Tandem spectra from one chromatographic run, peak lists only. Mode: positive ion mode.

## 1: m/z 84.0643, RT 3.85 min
56.050 100; 67.055 3

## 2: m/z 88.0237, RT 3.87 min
60.045 16; 70.066 100; 71.013 32; 71.050 8

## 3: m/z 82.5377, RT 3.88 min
55.055 27; 56.965 100; 71.030 73; 80.035 17

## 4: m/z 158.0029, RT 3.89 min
56.966 6; 78.998 26; 97.008 69; 106.992 62; 112.112 3; 120.024 6; 125.003 100; 130.008 10; 148.018 10; 158.003 3

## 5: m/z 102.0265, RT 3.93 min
56.965 100; 70.013 17; 79.018 52; 88.024 25

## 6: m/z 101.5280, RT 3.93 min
56.965 100; 70.013 18; 79.018 53; 88.024 16

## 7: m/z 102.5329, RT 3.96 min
56.965 100; 70.013 12; 79.018 40; 88.024 19

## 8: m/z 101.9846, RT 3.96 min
56.965 100; 70.013 16; 79.018 54; 88.024 26

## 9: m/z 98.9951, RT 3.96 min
56.050 6; 56.966 100; 71.050 7; 81.045 6

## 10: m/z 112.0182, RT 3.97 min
56.965 39; 61.040 10; 68.008 36; 74.976 4; 77.013 100; 86.019 28; 89.002 70; 97.010 5; 98.008 49

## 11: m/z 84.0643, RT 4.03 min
56.050 100; 67.055 3

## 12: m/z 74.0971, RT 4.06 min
56.050 33; 57.034 13; 57.071 2; 74.097 100

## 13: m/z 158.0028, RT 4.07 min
56.965 3; 78.998 23; 97.008 63; 106.992 57; 112.076 3; 112.112 3; 120.023 6; 125.003 100; 130.008 10; 148.018 10

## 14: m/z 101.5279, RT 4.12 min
56.965 100; 70.013 19; 79.018 54; 88.024 16

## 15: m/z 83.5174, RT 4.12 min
56.050 100; 61.103 17; 70.427 87; 70.430 20

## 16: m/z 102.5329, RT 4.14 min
56.965 100; 70.013 11; 79.018 42; 88.023 24

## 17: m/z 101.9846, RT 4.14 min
56.965 100; 70.013 12; 79.018 53; 88.024 26

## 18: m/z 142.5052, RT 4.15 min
56.943 3; 60.958 13; 60.987 3; 72.938 3; 78.998 11; 97.008 33; 102.013 7; 113.964 8; 120.024 100; 138.034 3

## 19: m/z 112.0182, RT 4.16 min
56.966 60; 61.040 9; 68.008 47; 71.038 11; 71.042 6; 77.013 100; 84.081 8; 86.018 36; 89.002 84; 98.008 58

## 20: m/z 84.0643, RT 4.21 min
56.050 100; 67.055 3; 69.058 3; 71.068 6; 71.071 4

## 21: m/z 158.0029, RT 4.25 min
56.965 5; 78.998 24; 97.008 72; 106.992 57; 112.076 4; 112.113 4; 120.024 8; 125.003 100; 130.008 11; 148.018 12

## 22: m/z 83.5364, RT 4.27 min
56.050 100; 60.260 12; 71.095 11; 77.724 11

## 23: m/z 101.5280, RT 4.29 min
56.965 100; 70.013 18; 79.018 52; 88.024 16

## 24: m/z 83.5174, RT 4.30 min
55.951 16; 56.050 100; 56.961 19

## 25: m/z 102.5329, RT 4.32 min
56.965 100; 70.013 12; 79.018 37; 88.024 19

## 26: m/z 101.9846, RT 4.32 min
56.965 100; 70.013 14; 79.018 55; 88.024 22

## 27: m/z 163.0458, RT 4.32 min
80.946 12; 84.960 6; 98.956 4; 105.034 3; 116.966 19; 122.019 7; 138.034 8; 139.982 39; 140.030 100; 163.046 49

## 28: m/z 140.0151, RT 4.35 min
56.965 23; 57.935 2; 74.097 100; 114.089 7; 116.966 8; 116.973 3

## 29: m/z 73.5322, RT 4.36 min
54.403 9; 56.050 100; 57.034 58; 57.971 7; 60.570 7; 71.030 9; 71.448 18

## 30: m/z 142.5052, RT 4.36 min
56.943 3; 60.958 16; 60.987 4; 72.938 3; 78.998 16; 97.008 25; 102.013 5; 113.964 5; 120.024 100; 138.034 4

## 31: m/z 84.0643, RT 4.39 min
56.050 100; 71.069 9

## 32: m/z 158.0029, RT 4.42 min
56.965 5; 78.997 23; 97.008 63; 106.992 57; 112.076 3; 112.112 4; 120.023 7; 125.003 100; 130.008 11; 148.018 12

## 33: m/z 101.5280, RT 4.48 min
56.965 100; 70.013 18; 79.018 53; 88.023 17

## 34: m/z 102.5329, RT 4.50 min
56.965 100; 70.013 9; 79.018 38; 88.024 20

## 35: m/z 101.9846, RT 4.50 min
56.965 100; 70.013 13; 79.018 50; 88.024 25

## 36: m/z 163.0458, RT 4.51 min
80.945 9; 84.960 5; 98.956 2; 105.034 9; 116.966 14; 122.019 7; 138.034 7; 139.982 26; 140.030 100; 163.046 53

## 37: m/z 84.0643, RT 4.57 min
56.050 100; 67.055 3

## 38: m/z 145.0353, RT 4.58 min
60.987 5; 78.998 7; 97.008 11; 104.009 4; 121.966 5; 122.019 100; 140.030 2; 145.035 12

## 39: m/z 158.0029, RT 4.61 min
56.965 6; 78.997 23; 97.008 71; 106.992 63; 112.112 4; 115.047 2; 120.024 7; 125.002 100; 130.008 14; 148.018 12

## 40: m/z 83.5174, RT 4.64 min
50.914 17; 56.050 100

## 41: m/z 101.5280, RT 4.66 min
56.965 100; 70.013 18; 79.018 51; 88.024 16

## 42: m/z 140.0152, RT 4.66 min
56.966 28; 57.936 2; 74.097 100; 94.066 2; 114.089 9; 116.966 6; 116.973 12

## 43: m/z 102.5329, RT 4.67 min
56.965 100; 70.013 11; 79.018 41; 88.024 21

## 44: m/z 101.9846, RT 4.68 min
56.965 100; 70.013 14; 79.018 53; 88.024 24

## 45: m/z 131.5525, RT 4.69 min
60.987 3; 69.070 2; 78.997 5; 80.993 4; 86.097 43; 97.008 13; 99.004 51; 104.009 3; 122.019 100

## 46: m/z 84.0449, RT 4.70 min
56.050 24; 84.045 100

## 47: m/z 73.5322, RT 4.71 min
56.050 100; 57.034 21; 70.839 18

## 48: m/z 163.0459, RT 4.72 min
80.946 10; 84.960 7; 98.956 3; 105.034 4; 116.966 16; 122.019 7; 138.034 9; 139.982 24; 140.030 100; 163.046 56

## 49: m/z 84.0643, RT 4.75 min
56.050 100; 67.055 3

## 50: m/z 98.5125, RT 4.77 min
56.965 100

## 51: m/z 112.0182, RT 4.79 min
56.965 55; 61.040 18; 68.008 25; 77.013 100; 84.081 5; 86.018 20; 89.002 58; 98.007 46; 100.029 6; 112.018 5

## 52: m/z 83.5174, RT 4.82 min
56.050 100; 70.893 65; 70.896 77

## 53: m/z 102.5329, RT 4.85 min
56.965 100; 70.013 11; 79.018 45; 88.024 22

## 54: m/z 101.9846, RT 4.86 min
56.965 100; 61.008 2; 70.013 15; 79.018 50; 88.024 26

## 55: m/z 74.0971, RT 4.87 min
56.050 27; 57.034 13; 57.071 4; 71.179 2; 74.097 100

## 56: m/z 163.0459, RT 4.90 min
80.945 6; 84.960 6; 98.956 3; 105.034 3; 116.966 12; 122.019 5; 138.034 8; 139.982 22; 140.030 100; 163.046 56

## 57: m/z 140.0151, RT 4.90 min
56.965 25; 57.935 3; 73.040 2; 74.097 100; 114.089 9; 116.973 12; 122.060 2

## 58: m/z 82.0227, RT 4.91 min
56.965 100; 57.156 2; 67.511 18; 76.516 4; 77.477 3; 79.018 4

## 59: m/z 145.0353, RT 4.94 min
60.987 5; 62.930 2; 78.998 6; 97.008 10; 104.009 3; 121.966 6; 122.019 100; 145.035 12

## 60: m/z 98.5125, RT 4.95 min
56.965 100

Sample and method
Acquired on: Q Exactive Plus
Sample: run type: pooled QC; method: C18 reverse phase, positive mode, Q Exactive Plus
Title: Universtiy of Oklahoma USA soils 2019
